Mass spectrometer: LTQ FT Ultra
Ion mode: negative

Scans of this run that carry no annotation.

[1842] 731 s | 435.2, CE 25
above 25% of base peak: 391.0

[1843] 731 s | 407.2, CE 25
above 25% of base peak: 363.1

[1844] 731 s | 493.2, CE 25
above 25% of base peak: 449.1

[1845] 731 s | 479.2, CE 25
above 25% of base peak: 435.1

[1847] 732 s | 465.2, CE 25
above 25% of base peak: 421.1

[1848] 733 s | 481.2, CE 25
above 25% of base peak: 437.1

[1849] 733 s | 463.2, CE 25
above 25% of base peak: 419.1

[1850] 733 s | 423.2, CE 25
above 25% of base peak: 381.1

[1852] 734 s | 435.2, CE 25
above 25% of base peak: 393.1

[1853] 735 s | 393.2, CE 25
above 25% of base peak: 349.1

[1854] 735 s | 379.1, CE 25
above 25% of base peak: 335.1

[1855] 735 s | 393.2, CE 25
above 25% of base peak: 351.1

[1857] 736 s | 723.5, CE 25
above 25% of base peak: 677.5

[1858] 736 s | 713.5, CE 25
above 25% of base peak: 677.4

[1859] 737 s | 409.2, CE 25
above 25% of base peak: 365.1

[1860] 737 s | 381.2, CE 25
above 25% of base peak: 337.1

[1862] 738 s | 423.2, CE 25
above 25% of base peak: 379.1

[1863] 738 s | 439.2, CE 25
above 25% of base peak: 395.2

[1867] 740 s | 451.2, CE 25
above 25% of base peak: 407.1

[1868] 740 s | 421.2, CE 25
above 25% of base peak: 377.1

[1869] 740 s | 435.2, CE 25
above 25% of base peak: 391.0

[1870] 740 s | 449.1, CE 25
above 25% of base peak: 405.2

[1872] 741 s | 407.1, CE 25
above 25% of base peak: 363.0

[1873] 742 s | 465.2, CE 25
above 25% of base peak: 421.2

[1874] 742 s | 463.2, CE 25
above 25% of base peak: 419.1

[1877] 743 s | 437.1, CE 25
above 25% of base peak: 393.1

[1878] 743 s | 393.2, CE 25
above 25% of base peak: 349.1

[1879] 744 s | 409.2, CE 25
above 25% of base peak: 367.2

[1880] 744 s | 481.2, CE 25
above 25% of base peak: 437.1

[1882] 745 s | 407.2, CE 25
above 25% of base peak: 365.1

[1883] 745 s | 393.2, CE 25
above 25% of base peak: 351.1

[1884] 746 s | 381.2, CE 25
above 25% of base peak: 337.0

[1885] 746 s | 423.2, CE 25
above 25% of base peak: 381.1

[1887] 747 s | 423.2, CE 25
above 25% of base peak: 379.1

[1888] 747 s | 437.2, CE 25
above 25% of base peak: 395.1

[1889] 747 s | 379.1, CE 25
above 25% of base peak: 335.1

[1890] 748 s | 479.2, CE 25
above 25% of base peak: 435.1

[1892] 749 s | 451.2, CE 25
above 25% of base peak: 407.1

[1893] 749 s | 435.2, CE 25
above 25% of base peak: 391.1

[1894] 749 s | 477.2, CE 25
above 25% of base peak: 433.1

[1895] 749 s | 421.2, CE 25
above 25% of base peak: 377.1

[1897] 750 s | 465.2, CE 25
above 25% of base peak: 421.1

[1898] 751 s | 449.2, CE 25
above 25% of base peak: 405.2

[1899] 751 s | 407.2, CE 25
above 25% of base peak: 363.1

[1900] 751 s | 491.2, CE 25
above 25% of base peak: 447.0

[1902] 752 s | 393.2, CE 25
above 25% of base peak: 349.1

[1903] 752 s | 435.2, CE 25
above 25% of base peak: 393.1

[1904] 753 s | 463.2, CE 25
above 25% of base peak: 419.1

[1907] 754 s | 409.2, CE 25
above 25% of base peak: 365.0

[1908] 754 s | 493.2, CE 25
above 25% of base peak: 449.1

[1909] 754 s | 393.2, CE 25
above 25% of base peak: 351.1

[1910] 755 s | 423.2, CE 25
above 25% of base peak: 381.0

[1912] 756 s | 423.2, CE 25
above 25% of base peak: 379.1

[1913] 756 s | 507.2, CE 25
above 25% of base peak: 463.0

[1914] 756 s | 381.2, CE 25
above 25% of base peak: 337.1

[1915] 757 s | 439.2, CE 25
above 25% of base peak: 395.1

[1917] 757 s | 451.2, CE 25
above 25% of base peak: 407.1

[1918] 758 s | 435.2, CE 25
above 25% of base peak: 391.1

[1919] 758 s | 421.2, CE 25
above 25% of base peak: 377.0

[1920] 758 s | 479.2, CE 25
above 25% of base peak: 435.2

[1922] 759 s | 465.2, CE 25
above 25% of base peak: 421.1

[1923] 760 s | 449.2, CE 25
above 25% of base peak: 405.1

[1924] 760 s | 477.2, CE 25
above 25% of base peak: 433.1
